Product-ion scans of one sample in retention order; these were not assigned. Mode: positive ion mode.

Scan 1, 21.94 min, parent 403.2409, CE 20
403.240 999
55.055 837
97.930 581
44.049 523
318.787 511
360.158 418
311.821 407
313.297 349
274.879 279
361.174 267
123.133 105
228.136 105
304.696 105

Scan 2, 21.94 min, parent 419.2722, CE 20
419.278 999
192.880 619
239.744 467
222.962 391
112.954 337
224.842 239
288.931 185
119.051 98
125.918 98
322.807 98
341.865 98
411.978 98

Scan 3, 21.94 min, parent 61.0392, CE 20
54.459 999

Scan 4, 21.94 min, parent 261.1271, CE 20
64.970 999
141.933 932
169.962 699
110.962 683
154.975 466
187.871 150
225.766 150

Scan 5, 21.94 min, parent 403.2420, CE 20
403.245 999
241.927 509
268.881 390
58.074 381
295.859 372
222.852 336
324.824 254
40.971 82
79.004 82
110.928 82
264.999 82
280.863 82
313.133 82
335.369 82
358.871 82
384.284 82
391.185 82

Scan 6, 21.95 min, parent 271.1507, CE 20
43.054 999
182.906 941
107.931 922
209.936 864
97.931 788
167.929 692
168.923 653
243.247 615
239.939 577
209.913 538

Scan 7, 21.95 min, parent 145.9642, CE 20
72.937 999
55.933 575
97.324 112

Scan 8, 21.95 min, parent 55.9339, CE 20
55.934 999

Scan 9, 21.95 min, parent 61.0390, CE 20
54.161 999

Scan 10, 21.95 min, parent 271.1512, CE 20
165.903 999
132.925 833
55.934 733
254.249 682
195.017 566
182.900 516
156.973 500
55.054 300
224.232 183
130.150 150
222.852 150
255.979 150

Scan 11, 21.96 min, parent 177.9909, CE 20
55.934 999
72.936 545
56.964 428
143.938 117
159.828 117

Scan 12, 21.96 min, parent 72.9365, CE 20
55.934 999
72.937 627
55.044 98
57.708 88

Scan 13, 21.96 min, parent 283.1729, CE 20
45.033 999
61.038 476
43.054 378
57.070 345
85.102 275
55.933 243
89.059 219
71.085 196
97.100 196
241.084 191
67.053 182
70.064 173
112.989 168
160.973 168
102.935 126
210.530 107
55.053 42
137.738 42
223.928 42
272.422 42

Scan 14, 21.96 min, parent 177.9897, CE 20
43.017 999
56.964 818
72.939 418
163.107 164

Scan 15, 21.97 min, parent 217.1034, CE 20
176.984 999
158.973 806
114.982 770
200.088 734
88.979 710
72.936 674
217.101 566
55.932 505
56.956 457
41.039 397
112.988 397
53.937 108
71.935 108
162.850 108
212.116 108

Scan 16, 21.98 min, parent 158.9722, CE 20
56.941 999
55.934 920
70.957 802
71.930 500
72.938 486
56.951 250
88.931 145

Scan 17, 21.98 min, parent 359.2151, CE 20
314.274 999
91.909 945
161.911 749
41.038 624
359.220 624
169.868 589
191.019 535
324.023 518
239.240 500
114.959 464
221.858 285
54.949 161
124.090 161
268.877 161

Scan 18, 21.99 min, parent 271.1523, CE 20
170.944 999
201.925 805
69.090 775
132.905 716
112.969 701
193.001 581
160.905 522
69.951 477
114.984 432
228.946 418
44.015 373
150.934 283

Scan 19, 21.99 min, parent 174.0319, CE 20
133.952 999
56.964 815
61.058 237

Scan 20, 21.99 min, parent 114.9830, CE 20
56.942 999
72.936 874
55.934 855
59.050 634
71.926 327

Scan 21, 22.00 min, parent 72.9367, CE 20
55.936 999
55.944 162
49.696 112
55.181 112
63.279 112

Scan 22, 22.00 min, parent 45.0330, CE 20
40.493 999

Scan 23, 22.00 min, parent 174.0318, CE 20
135.944 999
134.899 979
47.728 901
106.967 490
45.610 176
74.727 176
100.439 176
115.656 176

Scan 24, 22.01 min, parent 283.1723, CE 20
45.033 999
69.067 385
41.038 363
55.054 357
43.053 290
223.127 290
45.040 268
124.116 268
164.985 246
46.064 195
114.090 167
73.027 162
139.074 50
216.164 50
229.299 50
235.355 50

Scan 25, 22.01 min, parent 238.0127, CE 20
45.033 999
43.022 285
56.943 246
102.946 246
164.985 227
163.979 221
177.991 214
70.897 58
217.850 58

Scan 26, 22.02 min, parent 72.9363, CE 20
55.934 999
45.033 165
40.625 42
44.059 42
46.940 42

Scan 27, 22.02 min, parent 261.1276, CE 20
205.099 999
130.977 912
53.938 890
128.961 847
55.933 825
148.994 739
56.941 565
101.855 195
109.928 195
156.979 195
172.959 195

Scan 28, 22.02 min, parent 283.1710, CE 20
83.083 999
45.033 954
57.070 675
81.071 454
100.074 383
55.054 337
45.045 324
67.054 298
43.017 292
247.242 279
141.658 266
174.974 253
59.048 240
166.939 234
55.016 208
178.063 195
242.962 195
83.067 156
57.032 117
176.065 91
74.469 65
41.031 58
45.902 58
48.954 58
132.492 58
237.225 58
269.537 58

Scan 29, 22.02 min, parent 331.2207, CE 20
331.219 999
107.949 504
174.029 475
41.041 435
133.903 425
129.969 415
209.959 415
194.936 396
173.996 386
226.965 386
148.987 376
186.971 366
177.993 326
201.922 326
234.039 317
132.901 277
131.859 257
290.067 257
313.272 257
152.912 237
193.001 237
264.907 158
279.879 89

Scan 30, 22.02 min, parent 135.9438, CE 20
55.933 999
48.918 219
54.219 219
102.297 219

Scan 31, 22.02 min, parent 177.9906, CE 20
78.997 999
57.624 666
56.942 515
73.398 272
81.284 272

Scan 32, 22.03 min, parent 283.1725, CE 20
45.033 999
167.993 662
58.073 578
46.037 505
248.241 457
239.145 445
145.538 108
168.413 108
172.947 108
192.939 108
268.547 108

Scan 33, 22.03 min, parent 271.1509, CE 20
132.903 999
210.004 805
58.064 790
143.952 716
151.005 641
142.943 611
213.157 581
254.242 552
210.968 522
148.920 224
132.043 134

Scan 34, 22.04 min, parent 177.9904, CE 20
55.946 999
98.952 511
47.772 200
87.164 200
157.863 200

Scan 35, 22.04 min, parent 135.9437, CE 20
55.934 999
43.927 281
48.490 281
80.305 281
88.295 281
88.679 281

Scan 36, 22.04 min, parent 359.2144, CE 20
359.219 999
166.934 595
57.070 584
181.985 483
186.887 460
317.139 438
209.936 382
254.857 270
260.910 135
141.157 101
165.877 101
179.136 101
193.956 101

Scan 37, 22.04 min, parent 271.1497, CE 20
59.047 999
45.033 881
150.933 637
228.065 480
87.971 421
149.926 362
134.891 294
254.247 294
55.935 98

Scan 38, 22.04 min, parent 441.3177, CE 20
45.033 999
61.039 716
46.065 566
172.919 460
71.086 407
315.183 407
250.913 354
172.860 318
165.091 300
271.149 300
332.139 283
57.067 230
122.069 212
214.874 203
121.062 159
151.994 80
196.237 80
211.894 80
273.786 80
333.383 80
345.817 80
385.165 80

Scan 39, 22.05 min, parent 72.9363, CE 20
55.934 999
72.936 572
42.035 555
57.937 307
42.144 77

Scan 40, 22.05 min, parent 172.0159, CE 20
55.933 999
73.417 184
145.113 184
145.841 184

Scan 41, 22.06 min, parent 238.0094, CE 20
45.033 999
46.064 508
55.933 439
89.061 177
40.971 173
72.937 169
56.942 161
147.979 149
125.009 36
228.169 36

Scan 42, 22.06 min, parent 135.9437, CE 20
42.033 999
105.905 232
75.875 209
96.052 209
113.985 209

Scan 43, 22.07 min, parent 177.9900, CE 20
56.965 999
55.934 791
56.943 608
71.952 83
65.920 75
155.157 75

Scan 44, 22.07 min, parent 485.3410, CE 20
45.033 999
173.991 484
107.045 380
314.324 380
165.088 373
42.033 365
177.137 365
208.851 293
255.157 285
305.226 230
103.053 214
407.831 206
211.890 190
391.859 111
71.084 95
57.039 71
259.233 71

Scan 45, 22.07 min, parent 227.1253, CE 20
43.055 999
53.039 925
45.033 863
205.196 111

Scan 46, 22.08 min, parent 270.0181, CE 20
43.055 999
61.036 681
45.032 577
55.933 437
45.037 422
194.938 377
71.085 303
241.954 296
177.003 266
44.012 252
150.936 252
166.930 215
168.923 81

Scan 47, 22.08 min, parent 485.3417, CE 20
46.067 999
407.879 925
229.027 851
256.999 833
45.032 814
209.112 629
315.178 537
436.912 407
255.788 166
294.204 166
316.127 166
335.133 166
389.698 166

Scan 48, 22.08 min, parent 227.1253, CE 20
55.933 999
45.034 470
55.044 264
161.166 264

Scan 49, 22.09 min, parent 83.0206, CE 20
44.811 999
47.313 999
57.496 999
77.801 999

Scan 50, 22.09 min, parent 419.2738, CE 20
419.273 999
71.082 572
43.019 395
71.037 94
71.090 94
114.903 94
128.991 94
212.244 94
298.012 94
351.776 94

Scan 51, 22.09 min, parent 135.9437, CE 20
42.482 999
51.746 999
62.334 999
95.670 999
98.682 999
112.530 999
133.714 999

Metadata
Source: Homo sapiens
Instrument: Bruker TIMS tof MS
Extract: FASP residue (concentrate)
Material: urine
Sample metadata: chromatography: Reversed phase; Bruker Intensity Solo 1.8 C18-2 (2.1 × 100 mm 1.8 μm 90 Å)
Data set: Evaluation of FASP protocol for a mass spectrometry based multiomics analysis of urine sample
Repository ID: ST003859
